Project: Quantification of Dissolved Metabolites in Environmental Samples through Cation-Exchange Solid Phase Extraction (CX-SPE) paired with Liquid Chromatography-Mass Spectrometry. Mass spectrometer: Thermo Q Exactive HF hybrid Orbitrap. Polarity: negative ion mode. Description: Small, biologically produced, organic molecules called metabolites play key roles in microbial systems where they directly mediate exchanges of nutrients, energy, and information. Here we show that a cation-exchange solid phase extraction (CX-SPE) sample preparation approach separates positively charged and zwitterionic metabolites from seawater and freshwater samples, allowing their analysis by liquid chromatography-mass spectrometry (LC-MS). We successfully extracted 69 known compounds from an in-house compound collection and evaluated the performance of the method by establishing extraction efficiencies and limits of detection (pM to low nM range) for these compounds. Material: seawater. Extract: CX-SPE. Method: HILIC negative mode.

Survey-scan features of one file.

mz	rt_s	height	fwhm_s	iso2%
69.008	6	3.3e5	4	-
93.008	6	2.8e5	5	-
89.013	6	2.1e5	7	-
101.982	6	7.4e4	6	-
85.003	6	6.1e4	8	-
94.004	6	5.6e4	4	-
72.992	8	2.1e5	10	-
137.024	8	6.6e4	4	-
121.043	8	6.5e4	6	-
103.014	8	5.1e4	9	-
128.009	8	4.8e4	13	-
123.019	8	4.2e4	5	-
131.035	9	2.4e5	3	-
88.003	9	2.3e5	8	-
115.003	9	2.2e5	14	-
99.055	9	1.9e5	7	-
88.987	9	1.7e5	9	-
85.040	9	1.7e5	42	-
165.019	9	1.3e5	23	-
87.019	9	1.3e5	4	-
192.911	9	1.1e5	5	-
102.019	9	1.0e5	7	-
112.014	9	9.9e4	12	-
101.035	9	8.8e4	13	-
82.960	9	8.4e4	16	-
100.003	9	8.4e4	5	-
98.955	9	7.5e4	11	-
103.003	9	6.0e4	9	-
125.071	9	5.7e4	19	-
167.836	9	5.2e4	12	-
68.024	9	4.8e4	3	-
129.018	9	4.5e4	8	-
116.034	9	4.2e4	7	-
146.024	10	9.5e4	32	-
143.915	10	6.6e4	10	-
169.833	10	6.5e4	7	-
63.991	10	5.1e4	5	-
61.002	10	3.2e5	6	-
96.976	10	2.8e5	4	-
121.040	10	1.6e5	5	-
160.051	10	1.1e5	5	-
204.089	10	8.7e4	19	-
178.054	10	6.4e4	44	-
199.062	10	5.6e4	6	-
178.062	10	4.6e4	8	-
179.057	10	4.2e4	9	-
61.116	12	1.9e5	40	-
188.939	12	1.1e5	35	-
91.039	12	4.9e4	26	-
164.035	12	4.5e4	7	-
226.010	13	4.3e4	8	-
151.039	13	4.1e4	9	-
76.987	14	8.7e4	12	-
420.171	14	7.8e4	25	-
100.960	14	5.5e4	48	-
156.066	14	7.9e4	41	-
112.998	15	1.8e5	25	-
138.019	15	9.8e4	11	-
166.957	15	8.7e4	43	-
124.002	15	4.8e4	17	-
186.078	16	3.2e5	6	-
93.008	16	3.1e5	5	-
122.035	16	3.0e5	6	-
116.024	16	2.8e5	5	-
108.056	16	2.8e5	5	-
146.072	16	2.6e5	4	-
175.062	16	2.5e5	15	-
172.062	16	2.5e5	6	-
144.056	16	2.4e5	5	-
162.067	16	2.4e5	8	-
111.055	16	2.4e5	13	-
198.078	16	2.3e5	4	-
89.013	16	2.3e5	6	-
149.046	16	2.0e5	5	-
189.078	16	1.9e5	5	-
121.040	16	1.9e5	5	-
162.078	16	1.6e5	10	-
183.067	16	1.6e5	7	-
225.089	16	1.5e5	8	-
201.078	16	1.5e5	8	-
161.083	16	1.5e5	13	-
216.089	16	1.5e5	8	-
119.060	16	1.5e5	5	-
133.040	16	1.5e5	4	-
135.055	16	1.5e5	7	-
202.073	16	1.4e5	10	-
174.078	16	1.4e5	10	-
185.082	16	1.4e5	11	-
161.046	16	1.3e5	11	-
146.035	16	1.2e5	5	-
212.016	16	1.2e5	11	-
119.024	16	1.2e5	11	-
210.078	16	1.2e5	4	-
160.062	16	1.1e5	19	-
165.077	16	1.1e5	19	-
164.082	16	1.1e5	13	-
196.064	16	1.1e5	55	-
228.089	16	9.1e4	4	-
148.112	16	9.0e4	23	-
164.046	16	8.7e4	17	-
